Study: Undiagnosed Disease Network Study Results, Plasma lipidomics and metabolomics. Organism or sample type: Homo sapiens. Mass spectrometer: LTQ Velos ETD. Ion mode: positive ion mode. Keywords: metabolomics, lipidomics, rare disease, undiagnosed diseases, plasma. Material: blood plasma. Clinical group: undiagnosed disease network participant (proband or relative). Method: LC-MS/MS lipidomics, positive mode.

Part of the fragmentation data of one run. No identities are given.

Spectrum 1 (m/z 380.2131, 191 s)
#M/Z, abundance
102.1276, 72
279.0931, 24
320.8999, 7
330.8391, 8
338.9106, 24
340.8347, 4
356.9215, 100
357.9230, 7
362.1383, 4
366.9165, 22

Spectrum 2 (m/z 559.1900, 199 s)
#M/Z, abundance
279.0936, 52
280.0968, 100
281.1001, 51

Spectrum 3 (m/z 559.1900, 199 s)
#M/Z, abundance
279.0677, 51
280.0653, 100
281.0564, 51

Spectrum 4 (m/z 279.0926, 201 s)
#M/Z, abundance
148.9411, 15
201.0576, 12
205.1490, 100
221.2329, 5
261.1746, 24

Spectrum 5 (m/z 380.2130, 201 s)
#M/Z, abundance
102.1275, 100
279.0932, 35
320.8994, 3
338.9110, 10
356.9213, 46
357.9218, 3
366.9165, 10

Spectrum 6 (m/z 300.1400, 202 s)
#M/Z, abundance
201.0451, 76
229.9236, 100

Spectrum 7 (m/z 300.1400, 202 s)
#M/Z, abundance
101.0741, 10
106.0334, 37
117.0496, 12
126.1198, 9
180.8852, 30
212.2665, 12
213.1119, 10
240.2393, 5
253.2533, 10
283.1588, 100

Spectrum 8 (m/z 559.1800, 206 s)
#M/Z, abundance
279.0933, 49
280.0967, 100
281.0999, 50

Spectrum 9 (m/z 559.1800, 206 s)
#M/Z, abundance
279.1073, 54
280.0942, 100
281.0749, 48

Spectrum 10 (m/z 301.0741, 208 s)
#M/Z, abundance
301.0195, 1
301.0755, 100
301.1465, 33
301.1934, 1

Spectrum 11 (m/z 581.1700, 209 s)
#M/Z, abundance
301.0754, 64
302.0787, 100
303.0819, 42

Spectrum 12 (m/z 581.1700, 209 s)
#M/Z, abundance
301.0371, 79
302.0032, 100
302.9764, 21

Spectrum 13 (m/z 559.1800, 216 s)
#M/Z, abundance
279.0933, 50
280.0965, 100
281.0999, 48

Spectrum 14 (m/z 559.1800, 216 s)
#M/Z, abundance
279.0253, 54
280.0264, 100
281.0098, 50

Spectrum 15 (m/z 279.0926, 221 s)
#M/Z, abundance
149.0675, 45
201.0682, 11
205.0219, 100
261.2734, 36

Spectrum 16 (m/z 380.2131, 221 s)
#M/Z, abundance
102.1275, 100
279.0933, 40
338.9105, 10
356.9215, 37
357.9209, 3
366.9163, 7

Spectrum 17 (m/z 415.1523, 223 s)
#M/Z, abundance
119.0855, 100
271.2074, 5
316.8586, 6
351.3050, 3
357.1463, 8
369.7422, 6
374.1148, 5
379.7398, 9
397.3119, 5
405.7926, 4

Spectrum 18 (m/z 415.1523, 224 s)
#M/Z, abundance
119.0220, 66
133.0290, 7
255.0432, 5
271.2678, 19
279.1517, 4
295.1135, 18
325.2335, 5
351.2564, 5
355.1583, 4
357.2708, 9
369.3775, 13
374.0710, 5
379.2760, 12
387.8115, 5
396.1649, 10
397.2432, 100
398.2186, 7
405.7893, 8

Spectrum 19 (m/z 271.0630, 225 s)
#M/Z, abundance
101.0453, 7
113.0805, 11
121.1644, 15
123.0446, 14
171.0491, 16
173.1790, 7
197.0870, 24
201.0712, 9
211.2002, 16
212.1067, 9
213.0628, 10
225.1382, 13
230.1357, 21
235.1725, 13
239.2700, 9
243.1937, 17
253.1733, 100
254.0737, 9

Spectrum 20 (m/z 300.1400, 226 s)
#M/Z, abundance
89.9528, 9
146.0621, 16
160.0880, 19
168.0589, 16
173.9824, 4
209.9990, 8
211.2027, 9
212.1854, 4
242.0807, 17
254.1649, 25
258.0359, 4
259.1117, 7
264.2069, 7
267.9629, 4
270.1750, 8
282.1175, 66
283.0739, 100
292.0284, 10

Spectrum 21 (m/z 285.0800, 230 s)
#M/Z, abundance
82.8852, 7
122.9934, 8
137.1035, 10
140.9382, 6
197.1714, 13
201.0071, 11
211.1485, 16
212.0256, 9
225.0534, 15
239.0706, 19
241.0526, 11
243.1766, 20
249.2792, 13
253.1151, 13
255.2530, 9
257.2263, 10
267.2278, 100
285.0796, 14

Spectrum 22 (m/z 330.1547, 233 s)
#M/Z, abundance
145.1384, 7
185.9623, 22
187.1255, 7
207.1507, 100
231.1115, 5
252.0826, 7
253.1164, 6
254.0226, 10
258.2090, 7
268.2826, 16
269.2974, 9
270.2035, 9
271.2311, 9
272.1143, 10
302.7547, 17
312.1532, 24
313.1699, 24
320.8893, 4

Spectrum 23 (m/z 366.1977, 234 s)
#M/Z, abundance
227.9253, 6
237.9226, 3
277.9525, 10
279.0932, 100
316.8580, 41
326.8544, 19
336.8387, 7
356.9205, 9

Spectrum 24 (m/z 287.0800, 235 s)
#M/Z, abundance
156.1095, 5
167.2193, 7
177.0806, 18
184.0692, 4
199.1783, 5
200.9951, 100
201.9950, 22
220.2444, 5
226.2238, 4
241.3057, 8
245.0089, 7
251.1508, 5
255.0610, 4
257.2241, 5
259.9205, 4
268.2673, 5
269.1707, 49
271.0836, 5

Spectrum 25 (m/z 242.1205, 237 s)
#M/Z, abundance
84.9987, 10
110.0845, 10
122.9231, 7
138.9861, 23
151.1269, 8
157.0831, 7
163.9842, 9
182.1098, 58
184.2171, 20
196.1573, 17
201.0912, 40
207.1149, 12
209.2511, 7
212.9181, 10
215.1520, 19
224.1303, 100
225.2576, 47
232.7313, 11

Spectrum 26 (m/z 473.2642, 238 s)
#M/Z, abundance
119.0847, 10
134.0202, 7
190.1769, 6
224.2204, 8
232.2535, 6
251.1427, 6
260.2807, 7
290.8954, 7
318.7385, 7
339.9294, 7
343.6869, 6
357.1497, 14
360.0802, 8
371.1643, 22
395.8946, 6
409.1756, 100
449.8521, 10
455.3537, 16

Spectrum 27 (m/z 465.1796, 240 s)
#M/Z, abundance
331.0489, 5
387.1089, 64
409.0140, 42
433.0648, 100
447.2080, 7

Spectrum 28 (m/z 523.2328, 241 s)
#M/Z, abundance
222.1565, 6
279.1016, 33
335.0966, 13
347.3736, 9
348.3746, 20
353.1278, 7
355.2289, 8
421.2500, 11
425.1984, 9
463.1792, 28
465.0500, 100
477.9489, 6
495.7885, 8
504.4448, 26
505.3159, 54
506.3151, 16
511.7239, 7
514.2382, 8

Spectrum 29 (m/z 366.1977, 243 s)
#M/Z, abundance
227.9253, 6
277.9524, 12
279.0933, 100
316.8582, 50
326.8543, 19
336.8391, 5
338.9122, 4
342.8198, 5
356.9213, 11

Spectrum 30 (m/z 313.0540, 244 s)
#M/Z, abundance
111.1339, 18
151.0871, 16
152.0498, 18
165.0787, 23
166.1718, 18
181.2042, 17
189.2077, 21
219.1982, 15
225.2265, 27
239.1501, 37
257.2033, 19
267.1750, 48
271.1803, 67
277.2749, 46
281.2913, 27
283.2447, 17
295.3325, 100
296.0948, 22
